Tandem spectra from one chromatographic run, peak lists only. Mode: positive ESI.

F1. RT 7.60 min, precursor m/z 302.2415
143.918|5;174.089|6;202.126|8;212.236|17;230.151|13;231.157|6;245.175|12;271.190|13;272.201|17;277.173|5;286.215|100;287.223|36;288.223|6;300.239|5

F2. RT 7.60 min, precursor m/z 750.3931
105.071|12;251.083|14;269.099|18;443.257|11;537.383|21;693.351|32;694.347|16;695.350|20;696.342|19;709.379|100;710.388|69;711.377|91;712.370|23;714.381|11

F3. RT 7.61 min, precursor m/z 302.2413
174.092|12;176.136|4;191.090|5;212.240|6;230.151|13;232.168|5;245.174|5;246.179|7;270.961|4;272.198|17;286.215|100;287.221|43;288.223|5;300.259|5

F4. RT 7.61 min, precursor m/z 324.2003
113.929|46;120.058|46;134.065|46;159.080|46;166.066|45;167.076|46;184.071|79;185.120|60;201.104|67;210.092|45;210.134|46;212.083|96;252.118|56;324.201|100

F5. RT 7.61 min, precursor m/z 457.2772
120.012|50;134.101|42;137.132|51;167.885|41;172.083|44;215.029|44;229.156|44;274.257|44;289.097|100;300.101|43;331.250|44;401.227|50;455.195|49;455.263|48

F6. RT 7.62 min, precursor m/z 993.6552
143.017|27;251.049|28;307.103|30;329.215|21;363.175|46;420.232|34;475.318|21;479.264|33;480.268|24;481.287|19;519.255|100;520.265|21;537.391|70;538.395|35

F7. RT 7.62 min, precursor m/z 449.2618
107.969|50;109.095|48;118.913|44;138.134|49;145.105|100;156.069|41;193.160|44;246.123|49;282.921|53;333.918|52;405.290|51;409.243|44;447.293|68;449.268|52

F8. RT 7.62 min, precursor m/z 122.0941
78.097|56;91.999|19;92.052|100;93.053|15;106.064|82;107.069|44;122.097|74

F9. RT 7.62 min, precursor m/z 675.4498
122.106|58;159.995|53;172.102|54;186.018|53;195.933|57;218.990|54;251.053|60;261.054|55;279.203|57;420.105|65;510.224|54;537.393|100;538.401|73;673.133|62

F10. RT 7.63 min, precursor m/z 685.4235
173.134|7;193.184|7;207.112|7;229.282|7;254.077|7;374.226|7;385.155|7;423.203|8;450.219|7;573.331|7;654.742|7;665.943|7;683.430|8;685.432|100

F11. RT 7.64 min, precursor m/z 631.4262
153.051|17;168.967|17;208.036|17;223.056|20;223.104|26;267.001|24;282.064|17;346.654|16;361.027|17;409.082|17;455.297|22;585.414|18;629.340|18;631.433|100

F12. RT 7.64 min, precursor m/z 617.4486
74.937|17;168.940|20;196.932|18;213.131|21;216.172|18;240.958|100;242.955|56;409.145|21;497.272|30;575.089|18;577.327|74;578.336|30;579.335|31;617.457|34

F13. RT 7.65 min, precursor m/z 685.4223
209.157|46;214.140|42;215.111|44;327.266|49;335.105|48;475.078|54;509.393|44;519.253|100;521.276|52;538.489|45;595.384|49;649.031|44;659.196|46;683.699|44

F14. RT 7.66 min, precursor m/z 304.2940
91.057|100;140.151|65;160.071|47;161.085|61;163.209|39;195.037|39;198.120|63;204.178|63;209.137|47;212.238|100;213.243|70;218.005|43;275.138|70;302.246|43

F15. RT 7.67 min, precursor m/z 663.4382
383.143|65;384.141|36;439.203|72;440.200|32;495.264|100;496.271|33;497.291|35;519.259|29;551.329|75;552.327|29;607.375|78;608.381|75;624.439|44;661.482|31

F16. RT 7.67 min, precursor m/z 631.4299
116.117|36;149.044|36;181.821|43;209.007|43;299.063|36;331.210|37;341.013|51;357.070|43;360.029|36;374.254|46;497.289|60;540.347|45;629.895|36;631.435|100

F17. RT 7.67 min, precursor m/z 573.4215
129.069|48;136.113|43;165.091|45;176.109|56;240.956|65;256.020|42;274.152|51;324.199|46;468.067|48;493.327|43;535.256|44;567.065|43;571.489|42;573.429|100

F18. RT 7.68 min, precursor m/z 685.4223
107.963|3;118.066|3;155.928|3;314.249|3;377.224|3;519.258|3;537.396|3;577.253|3;601.553|3;630.371|4;655.390|3;683.128|3;683.445|9;685.432|100

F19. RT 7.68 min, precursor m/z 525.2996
109.099|27;135.105|23;143.019|24;229.159|67;275.115|100;299.339|24;301.160|29;347.322|30;451.382|27;487.281|24;523.290|24;523.381|26;523.429|27;525.306|88

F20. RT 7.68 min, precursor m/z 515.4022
115.020|29;131.087|36;143.017|100;148.076|26;203.133|29;251.044|77;251.134|26;278.798|26;318.160|26;331.221|33;349.287|28;353.001|26;513.415|44;515.403|35

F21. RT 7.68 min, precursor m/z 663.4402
307.108|24;311.290|27;383.142|37;439.198|93;439.240|27;495.264|100;496.269|24;497.278|22;551.331|68;552.332|58;607.385|29;608.383|26;661.456|35;663.445|27

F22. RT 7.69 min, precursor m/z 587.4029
153.073|10;164.164|11;175.154|10;194.812|12;213.212|11;331.170|13;345.181|10;477.754|10;519.270|15;520.255|11;545.481|10;548.395|11;551.438|12;587.410|100

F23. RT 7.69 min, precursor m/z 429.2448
90.099|31;102.962|23;137.128|34;258.110|28;259.157|23;259.230|38;293.125|100;294.135|30;339.249|31;410.343|23;412.252|27;413.373|27;415.281|24;427.406|25

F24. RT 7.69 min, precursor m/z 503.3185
67.976|47;105.067|42;109.099|46;119.083|43;157.103|47;177.093|54;187.149|48;205.158|45;235.052|43;368.355|46;485.428|50;495.811|54;501.382|100;501.411|66

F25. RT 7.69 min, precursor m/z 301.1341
106.063|57;134.101|38;171.108|50;172.107|42;177.064|39;184.107|53;185.120|52;185.140|53;198.140|54;212.144|41;212.237|100;226.159|47;287.232|41;298.262|39

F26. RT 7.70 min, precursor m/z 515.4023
115.018|39;119.015|42;123.077|38;133.031|58;143.018|100;185.128|36;215.175|39;248.173|37;251.037|33;252.051|44;285.817|36;303.063|34;422.650|35;513.615|39

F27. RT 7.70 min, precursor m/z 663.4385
251.051|19;383.142|64;384.141|39;439.200|55;495.261|60;496.264|36;497.265|23;549.290|20;551.323|100;552.328|36;553.335|21;607.385|17;661.449|24;663.445|30

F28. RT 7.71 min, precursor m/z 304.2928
91.054|65;116.968|28;151.006|39;162.934|42;165.149|32;181.080|29;181.107|44;212.240|100;213.145|33;213.239|40;236.141|41;273.098|40;277.165|34;304.296|74

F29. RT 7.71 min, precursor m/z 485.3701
123.115|24;134.103|22;191.178|23;194.209|19;229.192|20;241.202|19;244.222|19;245.228|19;283.701|19;381.434|25;448.337|19;482.358|31;483.362|41;485.377|100

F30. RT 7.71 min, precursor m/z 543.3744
192.167|17;246.051|18;278.163|17;333.125|20;343.947|17;363.174|18;374.161|17;405.314|18;486.257|19;540.421|22;541.416|23;541.461|19;541.847|17;543.380|100

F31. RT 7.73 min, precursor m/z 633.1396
149.044|37;158.961|57;209.036|33;225.041|70;227.048|55;268.999|54;281.052|54;283.048|77;285.006|35;301.065|66;355.072|32;631.424|100;631.431|89;633.143|91

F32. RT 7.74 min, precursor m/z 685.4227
97.102|66;157.103|83;229.195|73;303.222|66;409.263|79;441.208|73;498.281|70;519.263|69;556.361|75;609.408|68;661.948|69;664.434|72;666.185|77;683.438|100

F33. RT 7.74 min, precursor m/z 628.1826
149.048|39;223.064|32;225.040|72;226.044|38;266.996|49;281.048|82;285.010|63;286.013|28;299.064|65;300.066|56;355.068|100;357.072|34;359.028|33;625.531|29

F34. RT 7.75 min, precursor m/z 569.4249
61.963|18;157.100|41;158.105|18;176.151|20;219.168|29;223.104|29;262.155|23;279.204|19;307.206|35;363.266|44;526.424|19;566.567|20;567.372|100;569.422|34

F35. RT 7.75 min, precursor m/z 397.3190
100.872|35;146.027|49;149.129|38;177.159|47;232.175|40;258.183|51;282.178|38;294.220|41;380.284|38;381.306|42;383.193|41;395.173|40;395.319|72;397.323|100

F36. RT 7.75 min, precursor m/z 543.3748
133.098|62;184.887|83;203.178|80;279.739|59;312.135|63;319.147|65;347.325|73;421.252|72;431.279|69;499.304|73;500.421|59;540.339|89;541.444|100;541.555|62

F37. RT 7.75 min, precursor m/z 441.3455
89.912|60;98.982|55;104.138|56;146.106|57;166.089|53;168.032|61;187.154|60;218.126|58;248.148|53;298.249|57;343.201|54;353.672|56;438.297|69;441.347|100

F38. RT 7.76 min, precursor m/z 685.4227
101.060|52;180.179|48;199.088|59;226.955|46;252.873|100;289.284|46;319.823|47;328.073|52;495.275|57;552.353|46;629.348|50;643.056|52;659.616|50;683.426|67

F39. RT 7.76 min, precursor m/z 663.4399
251.047|15;327.076|23;383.140|55;384.141|11;385.144|9;439.202|65;440.205|26;495.265|100;496.269|31;551.329|31;552.331|12;553.326|10;607.387|26;608.395|8

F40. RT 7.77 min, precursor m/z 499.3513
107.086|67;144.142|70;151.072|62;158.963|100;227.186|68;278.958|68;304.180|64;369.213|97;402.271|62;411.400|68;440.153|67;496.835|63;497.311|100;497.430|81

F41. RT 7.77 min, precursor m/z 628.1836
207.031|66;223.061|53;240.294|33;281.055|65;285.009|71;286.016|36;299.064|82;301.062|52;355.070|100;356.057|68;359.030|46;361.033|36;626.337|41;626.553|33

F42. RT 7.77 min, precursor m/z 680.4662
307.111|20;327.076|27;383.137|27;439.202|88;440.200|23;440.212|25;495.262|63;496.264|42;551.325|85;552.329|22;553.334|18;607.388|100;608.388|37;677.459|18

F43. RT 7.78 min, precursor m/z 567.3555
124.121|49;158.965|79;213.171|44;226.954|55;236.126|53;331.986|50;447.348|45;474.259|45;494.849|53;538.434|48;564.393|100;564.479|50;565.427|64;565.791|49

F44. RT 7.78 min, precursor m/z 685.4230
385.165|37;426.863|37;440.222|38;443.228|41;496.266|37;497.278|57;520.283|38;541.972|39;552.324|36;553.330|57;554.358|40;603.365|38;677.341|40;683.425|100

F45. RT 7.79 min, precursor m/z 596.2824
119.089|3;147.118|3;158.967|3;171.113|3;198.115|3;246.111|3;309.113|3;347.117|3;441.221|5;495.779|3;497.278|13;498.276|7;582.275|3;596.291|100

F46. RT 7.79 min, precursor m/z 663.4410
307.103|13;327.078|28;328.076|11;363.174|11;383.141|68;384.141|26;439.202|62;440.209|24;495.264|100;496.268|46;551.328|72;552.328|42;553.330|16;607.392|33

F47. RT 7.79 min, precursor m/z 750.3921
209.134|5;447.137|5;520.318|5;526.858|5;685.440|11;693.343|25;694.343|9;695.333|14;696.345|5;709.378|100;710.379|68;711.373|52;712.384|23;747.492|5

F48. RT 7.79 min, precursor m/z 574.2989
116.014|93;147.116|47;203.104|51;209.079|27;242.985|37;243.983|30;291.111|31;361.140|33;445.195|67;488.205|29;533.319|33;537.313|100;537.412|35;543.270|36

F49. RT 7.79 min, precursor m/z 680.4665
327.079|19;383.140|31;384.142|17;399.130|17;439.200|49;440.206|17;495.262|100;496.264|39;551.329|61;552.322|23;607.386|72;664.452|15;677.433|19;680.463|22

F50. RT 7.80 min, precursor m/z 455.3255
64.002|25;109.102|25;119.083|26;120.095|26;135.114|23;181.006|25;189.016|24;202.107|27;203.865|24;218.046|26;249.149|22;280.119|33;406.028|26;455.329|100

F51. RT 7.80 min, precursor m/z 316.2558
127.080|19;156.016|19;197.076|18;200.131|20;230.152|29;231.157|26;260.057|20;260.215|20;286.213|30;287.242|19;296.159|19;300.230|100;301.240|53;302.244|20

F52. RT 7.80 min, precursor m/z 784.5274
107.075|22;111.100|12;122.096|100;123.095|15;124.089|24;228.144|11;440.206|14;495.261|18;496.258|17;537.309|11;551.323|27;552.357|10;607.399|23;685.453|10

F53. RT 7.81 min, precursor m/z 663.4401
307.107|10;327.078|33;383.140|72;384.142|28;439.201|75;440.206|37;495.263|100;496.265|29;497.277|11;551.325|47;552.331|20;607.393|12;608.387|11;661.485|10

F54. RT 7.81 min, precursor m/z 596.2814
193.093|25;219.114|27;262.887|27;264.972|30;303.167|24;311.302|21;329.134|22;360.285|22;379.400|32;409.219|24;448.439|27;449.434|22;539.362|25;596.287|100

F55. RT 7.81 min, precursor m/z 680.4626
327.072|26;383.136|54;439.203|100;440.204|58;441.214|29;495.268|74;497.285|30;498.282|34;537.398|26;551.320|70;552.336|47;607.386|58;608.400|66;663.475|26

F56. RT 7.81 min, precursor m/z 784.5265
78.070|11;117.093|9;122.097|100;123.094|11;124.086|27;191.126|10;260.058|8;327.072|10;439.220|10;493.928|9;551.305|9;551.332|9;608.378|13;609.393|11

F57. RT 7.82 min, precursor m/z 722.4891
129.986|7;354.188|7;371.816|8;439.196|10;456.308|6;495.267|20;551.322|12;552.327|8;566.643|7;588.540|7;607.386|11;665.430|7;685.430|100;686.435|23

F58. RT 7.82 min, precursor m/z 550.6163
132.064|54;163.152|61;197.135|63;258.097|57;283.028|53;296.327|55;352.777|50;369.195|54;379.163|50;422.000|62;437.228|71;479.229|63;547.351|64;550.620|100

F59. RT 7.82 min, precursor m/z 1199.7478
511.344|13;537.305|26;537.391|100;538.294|15;538.332|17;538.392|32;539.393|20;552.326|14;683.667|13;685.429|69;686.417|13;687.450|10;701.449|14;739.360|11

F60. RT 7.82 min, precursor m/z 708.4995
122.092|62;130.156|43;173.113|57;183.076|48;336.918|46;353.211|44;372.046|54;389.264|50;432.801|44;434.239|43;439.205|71;552.318|48;607.390|100;661.441|42

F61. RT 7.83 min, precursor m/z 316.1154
107.047|49;114.010|37;124.086|28;126.008|79;154.016|67;193.098|33;196.070|80;197.088|37;217.028|29;260.054|100;261.058|27;262.054|27;263.054|31;316.115|32

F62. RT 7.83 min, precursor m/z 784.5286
104.088|15;107.085|16;122.096|100;123.091|63;124.088|30;226.209|21;439.207|24;495.256|19;496.252|18;509.248|17;551.319|22;663.446|16;725.462|19;744.374|16

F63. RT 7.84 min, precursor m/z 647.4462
105.067|40;133.100|39;147.116|41;159.025|48;161.117|39;219.137|41;235.043|75;291.113|100;292.122|41;348.197|50;441.297|70;443.311|42;616.933|43;644.425|42

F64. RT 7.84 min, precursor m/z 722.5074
107.971|9;388.843|8;394.255|12;420.782|7;439.201|13;441.201|7;488.088|8;495.258|13;551.321|11;607.388|9;607.415|8;685.431|100;686.418|26;720.502|10

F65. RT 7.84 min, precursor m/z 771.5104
106.067|19;108.082|100;109.093|25;180.920|19;195.000|22;212.985|22;391.304|20;495.272|46;607.378|32;685.441|33;726.180|21;743.782|20;749.204|21;771.508|21

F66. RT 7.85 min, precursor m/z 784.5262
93.069|4;106.064|5;107.074|6;120.075|5;122.096|100;123.094|26;124.085|37;383.144|5;439.196|10;456.261|5;495.262|12;496.264|5;551.324|14;663.442|5

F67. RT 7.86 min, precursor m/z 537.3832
61.908|76;102.087|78;111.083|88;129.991|79;130.970|76;137.102|97;168.099|91;184.895|97;198.134|100;267.040|95;268.166|78;285.834|90;488.317|81;534.325|84

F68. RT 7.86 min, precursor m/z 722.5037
383.143|4;439.200|14;440.206|3;495.263|19;496.267|6;551.326|15;552.325|4;607.389|10;663.451|4;664.451|5;685.213|3;685.434|100;686.435|27;719.494|3

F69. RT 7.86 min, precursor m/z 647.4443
109.108|56;147.117|51;184.879|36;235.053|35;291.112|32;405.218|29;441.289|35;603.389|31;603.438|32;613.369|34;620.726|35;644.378|37;645.433|50;647.449|100

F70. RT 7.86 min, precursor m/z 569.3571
133.088|45;152.930|43;153.050|34;184.890|43;197.035|41;209.018|42;290.286|40;396.241|36;462.186|44;566.363|40;566.445|42;567.370|100;567.456|60;569.349|51

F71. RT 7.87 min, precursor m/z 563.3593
100.112|30;105.069|25;217.197|20;291.121|21;359.025|22;371.401|25;388.016|21;429.280|21;453.231|20;463.282|27;517.393|21;560.417|28;561.230|27;561.396|100

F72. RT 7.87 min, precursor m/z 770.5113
94.942|11;108.081|100;109.075|19;110.077|20;226.948|10;377.997|10;416.250|11;439.205|10;495.251|13;496.292|17;533.226|11;607.398|13;685.438|38;686.430|19

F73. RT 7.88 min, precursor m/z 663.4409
251.046|5;327.077|24;328.083|4;383.139|38;384.142|12;439.202|67;440.206|23;495.265|100;496.267|32;497.271|9;551.329|50;552.330|19;607.391|12;608.395|5

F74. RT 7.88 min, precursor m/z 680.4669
327.075|11;383.142|21;384.146|15;439.201|66;440.203|23;495.264|100;496.268|28;497.272|9;551.326|62;552.331|38;607.389|36;608.393|25;609.395|10;663.452|14

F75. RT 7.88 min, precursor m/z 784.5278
107.073|8;122.097|100;123.094|28;124.086|17;199.136|3;384.147|4;439.196|7;495.268|15;496.264|5;551.324|10;552.327|6;607.389|16;608.399|6;663.463|3

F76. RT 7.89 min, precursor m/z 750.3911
251.088|7;269.099|7;331.143|6;632.423|6;653.320|6;685.432|15;686.444|5;693.347|16;694.352|6;709.378|100;710.385|53;711.381|52;712.382|17;713.388|6

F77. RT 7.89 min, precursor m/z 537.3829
96.088|91;135.946|85;153.983|83;178.003|93;183.990|93;195.173|83;225.889|80;249.135|81;362.158|76;400.286|78;408.792|94;433.261|91;496.108|100;515.381|87

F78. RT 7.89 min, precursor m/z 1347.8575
685.434|100;686.437|35;687.442|11

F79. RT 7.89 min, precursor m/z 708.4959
384.155|10;439.204|33;440.199|24;495.264|100;496.267|20;497.272|14;551.330|30;552.336|21;607.388|42;608.389|24;663.449|11;664.447|13;688.459|12;705.509|10

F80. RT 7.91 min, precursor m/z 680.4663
327.077|9;328.086|6;383.139|33;384.145|8;439.203|54;440.205|20;495.263|100;496.267|26;551.328|58;552.331|31;607.390|35;608.392|20;663.449|12;664.449|6

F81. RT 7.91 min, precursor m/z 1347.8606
685.435|100;686.438|40;687.441|12;688.444|2

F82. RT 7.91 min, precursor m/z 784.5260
106.066|5;122.097|100;123.094|26;124.088|28;125.091|4;439.203|9;440.202|4;495.263|16;496.271|4;551.329|7;607.387|4;608.389|5;663.460|4;685.438|4

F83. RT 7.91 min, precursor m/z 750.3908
331.139|7;447.162|10;521.216|8;685.426|11;686.445|8;693.348|23;694.348|29;695.350|10;709.380|100;710.381|58;711.378|67;712.385|19;713.384|7;748.505|9

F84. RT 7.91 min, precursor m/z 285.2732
89.994|51;110.029|41;154.069|44;157.096|42;163.137|38;171.119|53;185.112|34;187.097|41;196.114|100;212.153|51;224.146|47;227.138|33;228.099|37;283.222|49

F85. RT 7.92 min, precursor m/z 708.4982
383.137|25;439.201|100;440.201|25;495.262|54;496.263|37;551.326|49;552.331|24;607.387|38;608.390|30;663.447|33;664.463|27;669.454|17;687.458|13;688.482|16

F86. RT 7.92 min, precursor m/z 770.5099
47.982|8;108.080|100;109.075|17;110.100|9;118.094|10;244.142|8;275.339|7;316.207|9;417.011|7;440.218|9;495.275|16;607.397|11;685.420|10;767.518|8

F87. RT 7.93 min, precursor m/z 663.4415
251.048|9;307.107|5;327.077|30;328.079|6;383.141|52;384.144|11;439.203|68;440.204|20;495.266|100;496.268|32;551.327|50;552.329|22;607.388|20;608.392|9

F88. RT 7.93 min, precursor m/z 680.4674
327.078|19;383.141|33;384.143|15;439.203|82;440.209|19;495.264|100;496.267|37;551.326|62;552.329|29;607.390|43;608.392|19;609.398|7;663.451|13;664.455|9

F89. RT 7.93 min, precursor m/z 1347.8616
685.435|100;686.438|35;687.440|11

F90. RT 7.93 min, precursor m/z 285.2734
71.050|41;131.085|51;133.068|45;185.113|100;186.126|39;187.124|41;211.133|69;213.116|45;224.146|44;241.190|55;255.170|46;271.108|65;272.191|45;283.222|43

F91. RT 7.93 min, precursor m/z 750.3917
440.212|5;447.154|7;653.311|6;685.433|24;686.447|8;693.351|41;694.350|9;695.344|10;696.354|11;709.379|100;710.380|51;711.375|51;712.387|25;713.386|7

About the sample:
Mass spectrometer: maXis
Sample: run type: standard; extract: methanol; dose: 10 µM
Data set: NIH Pharmacologically Active Library
Accession: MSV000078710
